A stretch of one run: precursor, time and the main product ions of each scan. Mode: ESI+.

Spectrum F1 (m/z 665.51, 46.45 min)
665.53; 100 | 665.52; 84 | 663.46; 66 | 662.87; 39 | 662.59; 38 | 662.44; 37 | 661.53; 47 | 661.47; 42 | 633.42; 44 | 629.41; 73 | 628.43; 44 | 628.39; 62 | 616.42; 44 | 608.31; 50 | 594.41; 44 | 541.33; 39 | 533.46; 44 | 525.49; 36 | 458.29; 45 | 417.26; 41 | 393.91; 36 | 393.56; 52 | 311.31; 53 | 292.51; 48 | 283.26; 38 | 248.15; 47 | 226.96; 44 | 225.23; 36

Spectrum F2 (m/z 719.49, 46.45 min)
719.50; 95 | 717.46; 42 | 716.96; 28 | 716.42; 25 | 664.45; 25 | 655.30; 28 | 651.24; 25 | 650.91; 35 | 648.44; 27 | 625.84; 26 | 581.22; 25 | 546.35; 31 | 542.24; 26 | 515.23; 45 | 446.86; 28 | 379.25; 38 | 373.13; 26 | 365.33; 27 | 362.93; 38 | 311.02; 30 | 226.99; 31 | 226.95; 100 | 184.08; 31 | 164.00; 25 | 158.97; 27 | 146.98; 36 | 105.89; 25 | 61.12; 25

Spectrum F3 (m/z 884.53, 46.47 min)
884.58; 48 | 884.50; 50 | 882.56; 54 | 836.66; 36 | 832.94; 42 | 820.57; 36 | 814.54; 41 | 769.71; 37 | 748.52; 37 | 702.86; 47 | 700.58; 40 | 700.54; 61 | 700.23; 38 | 699.59; 38 | 699.54; 100 | 609.27; 36 | 573.14; 39 | 557.34; 43 | 525.29; 41 | 495.07; 37 | 379.24; 38 | 270.98; 56 | 226.95; 73 | 184.07; 42 | 175.96; 54 | 168.00; 43 | 144.19; 39 | 87.06; 38

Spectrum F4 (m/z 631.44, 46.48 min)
631.51; 33 | 631.44; 34 | 629.54; 17 | 629.42; 19 | 628.92; 42 | 628.52; 17 | 628.41; 17 | 599.37; 19 | 598.41; 28 | 573.36; 18 | 572.35; 18 | 564.47; 21 | 563.46; 48 | 561.27; 23 | 498.91; 25 | 453.23; 19 | 430.94; 34 | 427.21; 26 | 425.14; 21 | 370.24; 21 | 362.93; 38 | 294.94; 18 | 286.26; 20 | 281.30; 17 | 226.95; 100 | 226.49; 25 | 184.07; 18 | 158.97; 49

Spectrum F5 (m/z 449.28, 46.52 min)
449.20; 3 | 447.23; 7 | 446.36; 4 | 431.24; 4 | 403.28; 8 | 399.31; 4 | 391.19; 5 | 383.30; 5 | 383.09; 3 | 382.40; 4 | 382.34; 5 | 382.30; 53 | 381.30; 100 | 381.02; 6 | 380.40; 4 | 380.25; 5 | 379.49; 5 | 379.26; 12 | 376.21; 5 | 319.67; 4 | 299.02; 4 | 296.33; 4 | 287.12; 5 | 262.39; 6 | 227.97; 5 | 211.33; 4 | 154.92; 2 | 127.08; 4

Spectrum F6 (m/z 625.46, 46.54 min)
625.65; 39 | 625.47; 100 | 625.41; 100 | 623.54; 46 | 611.76; 50 | 592.38; 39 | 591.37; 53 | 564.88; 37 | 560.87; 52 | 489.21; 38 | 483.33; 66 | 430.94; 48 | 422.92; 39 | 419.96; 54 | 419.28; 65 | 380.25; 57 | 376.14; 39 | 356.92; 43 | 332.23; 42 | 310.27; 52 | 268.16; 52 | 245.05; 55 | 226.95; 39 | 216.92; 54 | 213.15; 57 | 205.16; 48 | 150.01; 38 | 50.51; 53

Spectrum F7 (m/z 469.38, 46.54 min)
469.39; 100 | 469.31; 19 | 469.22; 16 | 467.79; 7 | 467.34; 12 | 467.28; 17 | 466.82; 26 | 456.35; 11 | 451.35; 15 | 450.84; 16 | 426.35; 23 | 398.45; 3 | 386.90; 19 | 374.14; 10 | 331.08; 16 | 319.58; 15 | 315.73; 17 | 313.87; 14 | 295.31; 10 | 269.38; 6 | 267.11; 5 | 265.96; 24 | 259.11; 14 | 226.94; 12 | 200.98; 17 | 190.36; 19 | 160.97; 6 | 143.08; 16

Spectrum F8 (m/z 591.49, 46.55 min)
591.41; 32 | 591.31; 71 | 589.86; 41 | 589.41; 100 | 589.36; 37 | 588.89; 30 | 588.86; 32 | 588.55; 36 | 578.57; 34 | 574.58; 30 | 562.35; 31 | 555.32; 40 | 554.37; 42 | 461.31; 48 | 454.40; 41 | 379.28; 31 | 299.17; 34 | 269.57; 34 | 264.27; 46 | 262.26; 45 | 235.13; 50 | 226.95; 42 | 219.27; 40 | 184.07; 29 | 181.60; 40 | 142.93; 31 | 109.21; 45 | 68.21; 38

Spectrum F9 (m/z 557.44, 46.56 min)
557.43; 100 | 555.84; 14 | 555.79; 18 | 555.41; 14 | 555.38; 17 | 555.34; 21 | 554.48; 12 | 554.41; 14 | 554.38; 15 | 553.87; 14 | 538.50; 13 | 511.52; 17 | 510.22; 16 | 488.34; 17 | 474.32; 13 | 460.75; 18 | 460.34; 14 | 401.14; 14 | 377.91; 17 | 275.27; 14 | 260.13; 21 | 240.92; 18 | 226.95; 26 | 198.98; 17 | 195.01; 13 | 142.94; 15 | 135.00; 16 | 105.70; 23

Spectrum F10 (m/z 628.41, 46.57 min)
628.59; 21 | 628.41; 100 | 626.54; 20 | 626.49; 19 | 626.43; 29 | 625.63; 21 | 625.47; 31 | 614.32; 21 | 609.89; 23 | 599.66; 21 | 593.86; 32 | 592.89; 21 | 591.87; 21 | 571.37; 23 | 567.28; 26 | 562.30; 20 | 561.28; 24 | 547.52; 21 | 529.78; 39 | 477.22; 23 | 422.90; 17 | 391.26; 22 | 362.93; 23 | 362.29; 30 | 312.12; 32 | 227.97; 20 | 226.95; 41 | 208.16; 28

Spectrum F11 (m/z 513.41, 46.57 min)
513.73; 15 | 513.41; 100 | 513.35; 14 | 511.86; 24 | 511.34; 48 | 511.33; 18 | 511.31; 35 | 510.86; 17 | 510.52; 17 | 510.34; 19 | 510.27; 16 | 451.26; 13 | 449.25; 10 | 447.25; 26 | 441.30; 20 | 398.36; 15 | 394.03; 14 | 381.30; 47 | 380.25; 17 | 379.26; 15 | 361.42; 14 | 355.46; 16 | 242.93; 14 | 222.03; 17 | 175.04; 19 | 174.95; 12 | 158.96; 12 | 107.97; 14

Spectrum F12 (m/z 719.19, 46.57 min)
719.49; 42 | 718.96; 17 | 698.53; 19 | 681.55; 16 | 654.42; 21 | 651.43; 17 | 651.21; 50 | 650.48; 18 | 650.42; 44 | 630.45; 19 | 588.20; 17 | 583.88; 20 | 583.22; 26 | 540.47; 37 | 510.34; 19 | 430.93; 24 | 381.30; 21 | 380.27; 17 | 379.26; 16 | 363.93; 24 | 357.14; 21 | 356.94; 21 | 351.19; 16 | 276.11; 21 | 226.95; 100 | 184.09; 17 | 158.96; 37 | 109.10; 37

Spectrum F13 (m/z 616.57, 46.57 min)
616.64; 27 | 616.56; 100 | 616.51; 27 | 616.38; 31 | 616.32; 28 | 614.55; 56 | 614.44; 37 | 602.62; 34 | 602.57; 35 | 601.36; 40 | 584.40; 31 | 582.33; 35 | 569.45; 26 | 533.43; 31 | 383.25; 37 | 381.30; 36 | 376.31; 32 | 333.18; 31 | 326.50; 26 | 325.00; 27 | 317.66; 32 | 298.89; 37 | 270.23; 30 | 259.05; 26 | 252.28; 42 | 226.98; 40 | 149.02; 34 | 88.81; 26

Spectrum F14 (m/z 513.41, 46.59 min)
513.42; 100 | 513.33; 24 | 511.43; 25 | 511.42; 21 | 511.40; 25 | 511.34; 30 | 511.32; 21 | 511.29; 36 | 511.25; 25 | 510.85; 26 | 510.35; 52 | 498.37; 23 | 492.62; 24 | 477.42; 26 | 449.33; 19 | 447.24; 27 | 406.96; 21 | 381.31; 38 | 379.26; 65 | 301.15; 31 | 277.18; 19 | 242.94; 26 | 226.95; 27 | 167.06; 26 | 158.97; 26 | 142.94; 32 | 107.97; 34 | 53.23; 26

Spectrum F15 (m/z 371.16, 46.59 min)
371.27; 20 | 371.23; 25 | 371.21; 22 | 371.16; 100 | 369.30; 20 | 368.42; 29 | 368.27; 27 | 368.15; 35 | 356.20; 20 | 352.08; 23 | 344.25; 4 | 283.24; 19 | 263.24; 39 | 260.96; 22 | 141.08; 22 | 74.63; 22

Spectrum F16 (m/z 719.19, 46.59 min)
719.53; 32 | 719.51; 56 | 719.49; 79 | 719.38; 36 | 719.22; 49 | 717.52; 45 | 715.56; 34 | 682.48; 40 | 651.44; 40 | 650.91; 50 | 650.42; 34 | 552.30; 36 | 515.24; 50 | 474.01; 34 | 421.85; 35 | 380.30; 31 | 379.25; 100 | 363.93; 32 | 294.96; 36 | 265.97; 40 | 258.83; 37 | 243.95; 41 | 226.95; 47 | 175.96; 38 | 159.96; 34 | 158.96; 52 | 140.52; 39 | 72.57; 38

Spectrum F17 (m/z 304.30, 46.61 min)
304.30; 100 | 304.15; 28 | 269.71; 29 | 263.15; 25 | 222.01; 14 | 213.24; 30 | 212.23; 29 | 207.14; 23 | 203.09; 11 | 200.18; 5 | 152.80; 5 | 146.16; 5 | 145.53; 10

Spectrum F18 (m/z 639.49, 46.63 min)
639.80; 17 | 639.61; 30 | 639.49; 100 | 639.41; 26 | 637.54; 17 | 636.91; 27 | 636.53; 23 | 618.65; 18 | 607.41; 17 | 606.88; 22 | 606.39; 18 | 575.42; 17 | 503.94; 19 | 459.30; 19 | 452.78; 21 | 441.21; 17 | 430.92; 18 | 364.93; 21 | 362.96; 30 | 362.93; 38 | 295.95; 25 | 262.26; 22 | 227.38; 17 | 221.24; 20 | 158.96; 20 | 119.75; 17 | 113.33; 17 | 85.83; 17

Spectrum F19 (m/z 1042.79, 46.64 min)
1042.71; 32 | 1039.84; 26 | 906.82; 50 | 882.86; 33 | 870.53; 29 | 840.55; 28 | 837.64; 29 | 826.94; 26 | 805.33; 28 | 800.21; 32 | 786.86; 26 | 770.85; 50 | 685.46; 26 | 662.04; 28 | 652.60; 31 | 572.90; 30 | 498.89; 28 | 432.92; 30 | 431.93; 26 | 430.98; 42 | 430.91; 100 | 377.32; 33 | 370.35; 41 | 366.91; 28 | 271.00; 28 | 265.97; 28 | 226.95; 65 | 158.96; 43

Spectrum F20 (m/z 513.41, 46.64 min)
513.54; 17 | 513.41; 100 | 511.86; 25 | 510.87; 21 | 510.83; 21 | 510.34; 24 | 487.81; 20 | 482.83; 26 | 482.30; 20 | 469.35; 18 | 456.61; 27 | 449.35; 20 | 447.26; 26 | 413.28; 20 | 382.49; 20 | 381.34; 18 | 381.30; 73 | 379.28; 21 | 379.25; 41 | 272.30; 21 | 242.92; 21 | 226.96; 23 | 206.55; 22 | 169.19; 23 | 158.96; 23 | 109.59; 17 | 109.11; 22 | 98.86; 20

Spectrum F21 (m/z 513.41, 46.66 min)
513.53; 40 | 513.40; 100 | 513.29; 41 | 511.38; 32 | 511.33; 46 | 510.41; 35 | 510.34; 41 | 482.31; 26 | 474.02; 29 | 447.25; 40 | 430.93; 26 | 403.50; 35 | 382.30; 35 | 381.29; 48 | 380.27; 34 | 379.26; 28 | 378.90; 32 | 362.95; 35 | 307.54; 27 | 299.37; 28 | 266.22; 36 | 242.93; 32 | 226.95; 27 | 158.96; 42 | 158.92; 46 | 142.93; 27 | 128.40; 25 | 70.88; 33

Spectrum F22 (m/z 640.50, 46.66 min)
640.49; 100 | 640.41; 47 | 637.53; 41 | 637.40; 62 | 632.91; 49 | 615.64; 51 | 606.86; 43 | 606.39; 42 | 605.39; 53 | 603.35; 56 | 591.25; 50 | 575.49; 55 | 571.71; 51 | 570.29; 41 | 549.98; 48 | 503.33; 42 | 487.73; 41 | 437.18; 56 | 420.90; 46 | 379.27; 54 | 373.17; 51 | 362.94; 43 | 358.96; 46 | 353.85; 51 | 313.26; 43 | 226.95; 60 | 205.11; 64 | 158.97; 40

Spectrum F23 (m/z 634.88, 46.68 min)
635.17; 23 | 633.16; 19 | 632.45; 32 | 631.57; 19 | 570.28; 22 | 566.89; 20 | 498.98; 20 | 498.90; 35 | 497.92; 22 | 495.32; 19 | 431.93; 17 | 430.91; 63 | 369.30; 28 | 362.93; 60 | 310.31; 18 | 307.02; 18 | 294.93; 19 | 277.14; 20 | 261.13; 23 | 258.31; 30 | 227.96; 18 | 226.95; 100 | 225.01; 31 | 170.05; 24 | 158.96; 62 | 103.25; 18 | 76.93; 30 | 76.38; 29

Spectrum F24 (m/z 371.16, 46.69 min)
371.16; 100 | 371.11; 14 | 369.45; 21 | 369.35; 18 | 369.29; 11 | 333.28; 27 | 304.96; 12 | 271.91; 20 | 269.07; 19 | 255.23; 22 | 231.81; 20 | 139.15; 25 | 129.01; 19 | 80.43; 23

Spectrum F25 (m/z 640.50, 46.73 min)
640.56; 49 | 640.49; 100 | 637.46; 23 | 637.37; 39 | 636.89; 34 | 636.75; 28 | 607.92; 35 | 606.90; 79 | 606.40; 66 | 604.34; 42 | 575.35; 27 | 574.38; 29 | 560.56; 24 | 540.42; 33 | 523.53; 26 | 517.09; 34 | 515.30; 27 | 504.36; 25 | 437.88; 31 | 373.20; 26 | 371.16; 47 | 283.27; 41 | 226.95; 58 | 192.20; 27 | 160.97; 25 | 158.99; 24 | 141.08; 23 | 135.00; 25

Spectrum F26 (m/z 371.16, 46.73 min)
371.21; 21 | 371.17; 100 | 369.30; 17 | 369.26; 22 | 369.10; 23 | 358.06; 22 | 356.22; 23 | 329.93; 8 | 329.08; 21 | 301.20; 34 | 258.23; 40 | 214.14; 31 | 194.39; 39 | 163.25; 23

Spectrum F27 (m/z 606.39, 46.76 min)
606.50; 20 | 606.39; 100 | 604.46; 35 | 604.34; 30 | 603.92; 23 | 603.50; 26 | 603.46; 26 | 603.42; 39 | 569.30; 26 | 557.82; 27 | 480.54; 22 | 474.94; 25 | 474.89; 22 | 474.31; 19 | 473.32; 25 | 470.95; 20 | 439.13; 20 | 427.29; 20 | 402.24; 25 | 266.97; 19 | 265.96; 24 | 226.96; 19 | 216.93; 32 | 205.13; 27 | 184.40; 21 | 184.08; 23 | 158.97; 20 | 132.98; 25

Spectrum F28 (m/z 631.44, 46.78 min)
631.43; 14 | 629.91; 11 | 629.54; 9 | 629.41; 24 | 629.29; 11 | 629.07; 9 | 628.91; 79 | 628.80; 11 | 628.58; 9 | 628.41; 100 | 628.00; 9 | 587.48; 9 | 561.28; 14 | 513.79; 9 | 498.92; 18 | 466.10; 12 | 430.91; 44 | 362.93; 40 | 299.01; 9 | 294.94; 19 | 227.96; 12 | 226.95; 49 | 214.09; 9 | 204.45; 9 | 203.68; 9 | 193.20; 9 | 158.96; 32 | 154.97; 10

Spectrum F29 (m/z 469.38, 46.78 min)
469.39; 100 | 469.31; 33 | 469.28; 17 | 469.23; 25 | 467.80; 27 | 467.36; 34 | 467.27; 31 | 467.19; 21 | 466.85; 35 | 466.31; 71 | 451.39; 32 | 433.01; 20 | 399.25; 21 | 399.15; 20 | 376.54; 32 | 332.11; 29 | 323.36; 35 | 312.33; 18 | 273.95; 33 | 265.96; 65 | 265.89; 31 | 264.97; 29 | 226.95; 31 | 216.09; 32 | 141.02; 28 | 129.99; 31 | 115.56; 28 | 90.97; 30

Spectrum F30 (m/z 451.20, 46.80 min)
449.26; 13 | 449.19; 15 | 415.77; 18 | 415.27; 24 | 383.32; 12 | 382.30; 40 | 382.06; 10 | 381.71; 13 | 381.35; 11 | 381.30; 100 | 380.26; 13 | 371.14; 19 | 316.24; 17 | 315.56; 14 | 315.22; 12 | 310.18; 15 | 294.86; 17 | 227.08; 10 | 226.94; 13 | 219.83; 11 | 217.40; 15 | 209.01; 13 | 135.00; 13 | 124.52; 12 | 108.95; 13 | 107.97; 17 | 90.98; 25 | 70.22; 16

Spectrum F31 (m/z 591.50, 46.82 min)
591.55; 41 | 591.51; 65 | 591.32; 37 | 589.43; 46 | 588.43; 37 | 576.56; 28 | 561.83; 32 | 522.39; 29 | 515.21; 31 | 475.24; 37 | 455.11; 27 | 432.93; 29 | 409.15; 28 | 391.66; 49 | 379.24; 32 | 362.93; 27 | 316.26; 28 | 235.13; 33 | 226.97; 30 | 176.74; 34 | 165.92; 29 | 164.92; 100 | 158.96; 29 | 142.93; 27 | 140.96; 27 | 135.02; 31 | 119.44; 37 | 73.94; 30

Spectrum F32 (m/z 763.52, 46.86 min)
763.52; 100 | 763.18; 38 | 761.19; 34 | 759.86; 32 | 698.26; 33 | 697.26; 35 | 696.58; 33 | 642.91; 37 | 628.41; 33 | 618.45; 33 | 556.87; 32 | 519.35; 33 | 503.16; 36 | 488.88; 37 | 473.30; 32 | 470.90; 39 | 467.26; 37 | 446.90; 34 | 430.91; 42 | 395.90; 36 | 370.32; 36 | 294.95; 36 | 268.95; 32 | 242.94; 39 | 226.95; 92 | 158.96; 82 | 146.99; 34 | 102.58; 32

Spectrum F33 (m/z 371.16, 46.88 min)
371.31; 19 | 371.27; 24 | 371.21; 22 | 371.16; 100 | 369.37; 27 | 369.28; 7 | 369.15; 19 | 366.35; 4 | 359.13; 24 | 349.14; 10 | 349.01; 28 | 333.15; 25 | 330.10; 19 | 324.34; 20 | 301.15; 17 | 283.13; 23 | 281.23; 7 | 228.99; 20 | 193.03; 17 | 171.10; 17 | 160.98; 32 | 123.29; 24 | 102.09; 4 | 66.25; 23

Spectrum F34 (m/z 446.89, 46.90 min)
445.29; 46 | 445.23; 20 | 445.20; 16 | 444.32; 29 | 383.30; 17 | 382.31; 25 | 381.38; 21 | 381.30; 100 | 381.24; 21 | 378.90; 20 | 325.30; 21 | 310.93; 28 | 262.77; 18 | 244.92; 17 | 243.94; 35 | 243.70; 17 | 243.18; 10 | 243.15; 10 | 242.95; 28 | 242.93; 48 | 226.95; 50 | 220.08; 22 | 198.65; 27 | 187.71; 16 | 179.80; 21 | 160.10; 17 | 107.98; 24 | 81.66; 20

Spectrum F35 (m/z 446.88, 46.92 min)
444.32; 25 | 403.28; 20 | 385.41; 26 | 384.65; 25 | 383.34; 34 | 382.32; 21 | 382.30; 18 | 381.30; 100 | 378.91; 20 | 377.30; 16 | 350.81; 23 | 312.95; 35 | 311.93; 26 | 309.18; 27 | 307.63; 20 | 243.95; 36 | 243.95; 28 | 243.08; 21 | 242.93; 68 | 226.95; 29 | 216.00; 30 | 202.98; 22 | 196.72; 32 | 174.94; 20 | 158.96; 21 | 107.96; 28 | 106.95; 25 | 90.74; 23

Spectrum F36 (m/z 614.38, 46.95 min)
614.58; 25 | 614.38; 100 | 612.69; 23 | 612.43; 30 | 590.35; 34 | 584.43; 24 | 584.37; 75 | 580.86; 32 | 543.32; 27 | 543.26; 23 | 482.32; 32 | 480.86; 25 | 475.27; 26 | 446.91; 31 | 430.91; 21 | 407.29; 29 | 327.23; 21 | 283.76; 22 | 282.28; 21 | 270.97; 21 | 264.27; 21 | 259.91; 21 | 232.90; 28 | 226.95; 36 | 190.54; 26 | 166.15; 24 | 137.01; 28 | 136.01; 24

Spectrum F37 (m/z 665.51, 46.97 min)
665.88; 22 | 665.51; 55 | 663.93; 22 | 663.43; 26 | 662.20; 23 | 635.93; 22 | 629.89; 25 | 629.41; 28 | 628.90; 56 | 628.41; 100 | 627.85; 24 | 602.26; 37 | 579.80; 23 | 566.88; 29 | 542.24; 34 | 505.34; 22 | 498.90; 38 | 430.91; 32 | 362.92; 50 | 259.92; 23 | 258.90; 28 | 242.93; 42 | 229.97; 21 | 226.95; 90 | 211.99; 22 | 158.96; 59 | 147.12; 23 | 116.45; 31

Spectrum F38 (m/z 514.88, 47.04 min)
514.51; 24 | 512.27; 29 | 497.27; 20 | 482.79; 40 | 448.90; 29 | 446.13; 24 | 444.27; 20 | 436.35; 26 | 434.91; 22 | 405.28; 17 | 394.94; 20 | 382.30; 25 | 381.29; 53 | 379.91; 31 | 378.91; 24 | 362.93; 25 | 310.91; 24 | 270.25; 19 | 244.92; 17 | 243.92; 34 | 242.97; 44 | 242.92; 100 | 236.39; 38 | 226.95; 48 | 196.99; 30 | 174.95; 43 | 158.96; 33 | 134.89; 27

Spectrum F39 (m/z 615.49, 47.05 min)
615.88; 37 | 615.51; 45 | 615.38; 44 | 613.84; 28 | 613.35; 31 | 602.18; 28 | 585.86; 46 | 585.40; 28 | 584.89; 66 | 584.50; 29 | 584.47; 34 | 584.38; 100 | 545.20; 26 | 430.90; 28 | 409.27; 26 | 344.27; 26 | 329.22; 25 | 294.94; 27 | 270.98; 34 | 243.93; 28 | 242.92; 50 | 226.95; 57 | 222.16; 32 | 219.06; 28 | 174.94; 25 | 170.67; 26 | 158.97; 33 | 146.96; 33

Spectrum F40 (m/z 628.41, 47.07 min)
628.48; 46 | 628.40; 87 | 608.06; 55 | 606.35; 46 | 592.88; 60 | 584.38; 55 | 575.46; 40 | 572.36; 64 | 561.29; 91 | 558.27; 40 | 517.47; 41 | 490.94; 46 | 490.91; 51 | 489.86; 45 | 432.93; 43 | 420.88; 100 | 362.91; 67 | 354.88; 42 | 352.90; 40 | 342.23; 53 | 286.95; 64 | 285.01; 62 | 242.93; 54 | 226.95; 54 | 216.96; 43 | 216.92; 67 | 174.94; 54 | 150.97; 48

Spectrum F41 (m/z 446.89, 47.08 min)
445.26; 31 | 404.37; 26 | 383.80; 11 | 382.30; 23 | 381.37; 36 | 381.30; 68 | 379.28; 18 | 378.99; 22 | 378.91; 21 | 374.24; 19 | 370.01; 17 | 347.17; 33 | 312.91; 20 | 311.12; 44 | 310.91; 31 | 251.89; 18 | 251.86; 27 | 245.70; 19 | 244.90; 32 | 242.99; 8 | 242.93; 100 | 226.95; 55 | 177.00; 9 | 174.94; 53 | 174.44; 26 | 173.88; 29 | 106.95; 32 | 102.04; 27

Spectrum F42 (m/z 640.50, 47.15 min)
640.72; 36 | 640.50; 100 | 636.93; 41 | 634.87; 33 | 607.38; 41 | 606.89; 98 | 606.40; 59 | 584.70; 31 | 575.54; 29 | 507.14; 34 | 480.92; 34 | 459.31; 30 | 437.25; 29 | 437.18; 29 | 431.32; 37 | 430.91; 36 | 397.07; 29 | 382.89; 32 | 378.91; 38 | 366.89; 33 | 256.52; 29 | 243.93; 31 | 242.93; 32 | 226.95; 74 | 201.29; 31 | 160.97; 31 | 158.96; 51 | 141.79; 34

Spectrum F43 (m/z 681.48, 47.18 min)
681.56; 46 | 681.49; 100 | 679.45; 29 | 678.92; 30 | 636.90; 28 | 615.50; 28 | 605.67; 30 | 566.88; 37 | 556.82; 27 | 543.25; 51 | 524.87; 29 | 479.11; 30 | 410.25; 32 | 409.96; 31 | 378.91; 29 | 362.93; 44 | 342.76; 44 | 342.23; 35 | 315.21; 31 | 242.93; 35 | 228.68; 29 | 226.95; 46 | 220.31; 31 | 174.94; 31 | 158.97; 28 | 140.96; 36 | 106.95; 29 | 77.41; 32

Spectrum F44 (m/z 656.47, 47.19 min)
656.48; 29 | 654.56; 18 | 644.91; 24 | 636.88; 19 | 623.17; 26 | 592.37; 17 | 587.43; 19 | 584.93; 30 | 584.89; 27 | 570.82; 25 | 516.88; 18 | 494.26; 18 | 367.90; 18 | 362.94; 20 | 362.92; 20 | 352.93; 18 | 348.51; 20 | 341.25; 18 | 315.09; 18 | 244.94; 26 | 242.92; 21 | 232.90; 18 | 227.96; 24 | 226.96; 100 | 214.11; 17 | 203.99; 22 | 158.96; 17 | 96.93; 19

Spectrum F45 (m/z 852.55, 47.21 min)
852.55; 100 | 794.46; 14 | 770.84; 20 | 720.83; 14 | 718.87; 19 | 670.50; 17 | 669.47; 22 | 650.84; 22 | 647.51; 22 | 582.86; 30 | 580.57; 14 | 566.88; 19 | 498.91; 17 | 466.87; 15 | 464.89; 18 | 430.92; 13 | 381.21; 16 | 378.90; 15 | 377.23; 15 | 362.93; 19 | 310.90; 19 | 242.93; 53 | 226.95; 51 | 218.74; 16 | 158.96; 27 | 146.98; 19 | 120.02; 15 | 105.07; 28

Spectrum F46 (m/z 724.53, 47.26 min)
724.52; 61 | 721.49; 59 | 720.61; 35 | 658.58; 44 | 608.76; 38 | 591.49; 65 | 583.81; 37 | 566.87; 45 | 541.27; 35 | 498.88; 35 | 498.23; 36 | 430.92; 56 | 362.93; 62 | 300.99; 40 | 279.27; 38 | 272.94; 45 | 270.97; 43 | 265.98; 37 | 248.94; 38 | 226.95; 100 | 198.44; 38 | 184.07; 50 | 177.00; 35 | 175.15; 48 | 164.02; 37 | 158.97; 44 | 125.02; 34 | 64.34; 43

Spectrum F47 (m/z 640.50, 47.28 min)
640.56; 46 | 640.51; 50 | 640.46; 35 | 640.39; 34 | 634.87; 35 | 607.92; 42 | 607.39; 31 | 606.91; 35 | 606.40; 100 | 570.88; 32 | 513.88; 34 | 507.13; 31 | 489.86; 32 | 430.91; 55 | 376.03; 37 | 371.15; 43 | 368.86; 44 | 362.94; 37 | 341.24; 32 | 310.90; 32 | 299.92; 35 | 294.97; 32 | 286.95; 32 | 262.28; 38 | 226.95; 51 | 174.94; 34 | 67.73; 42 | 49.35; 35

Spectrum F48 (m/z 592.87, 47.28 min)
592.93; 39 | 592.88; 55 | 591.34; 38 | 590.56; 32 | 590.40; 34 | 570.84; 27 | 563.39; 33 | 562.89; 54 | 562.37; 100 | 562.29; 33 | 556.32; 30 | 548.33; 34 | 497.37; 32 | 475.64; 34 | 430.92; 28 | 387.14; 52 | 385.17; 31 | 342.93; 26 | 300.93; 27 | 294.92; 36 | 292.31; 28 | 279.09; 28 | 270.97; 28 | 226.95; 42 | 164.92; 58 | 145.79; 28 | 142.94; 32 | 77.04; 28

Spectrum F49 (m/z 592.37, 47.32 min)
592.53; 39 | 592.37; 100 | 590.58; 30 | 590.52; 19 | 589.53; 23 | 589.45; 31 | 584.83; 19 | 576.57; 31 | 574.54; 22 | 562.87; 36 | 562.36; 47 | 525.36; 31 | 483.16; 18 | 420.85; 22 | 382.87; 21 | 326.88; 19 | 320.91; 20 | 312.34; 20 | 282.29; 20 | 264.28; 22 | 226.95; 73 | 205.16; 24 | 205.13; 22 | 168.64; 28 | 164.92; 34 | 158.96; 23 | 152.98; 19 | 114.94; 26

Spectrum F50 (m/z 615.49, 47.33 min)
615.50; 18 | 615.37; 30 | 615.15; 18 | 613.43; 19 | 604.29; 16 | 585.88; 22 | 585.43; 18 | 585.39; 21 | 584.92; 19 | 584.88; 37 | 584.39; 100 | 566.95; 16 | 558.27; 16 | 545.29; 18 | 479.32; 22 | 405.19; 16 | 389.25; 16 | 362.94; 23 | 362.91; 18 | 342.19; 24 | 340.03; 16 | 338.91; 16 | 276.98; 16 | 242.93; 29 | 226.97; 22 | 226.94; 22 | 204.96; 21 | 190.91; 20

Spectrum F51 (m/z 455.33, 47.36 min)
455.33; 100 | 453.28; 22 | 453.21; 20 | 452.78; 64 | 414.27; 28 | 413.20; 19 | 413.17; 25 | 389.13; 24 | 348.28; 4 | 302.67; 11 | 226.95; 27 | 172.12; 33 | 89.61; 18

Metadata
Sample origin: Mus musculus
Mass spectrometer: maXis
Study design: Mass spectrometry of mouse samples from a maternal immune stimulation model of autism. Samples cover feces, intestine, cecum, brain and serum, plus plant feed and control runs.
Run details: material: intestine
Project: Autism MIA mouse model 20140808
Tags: proteomics
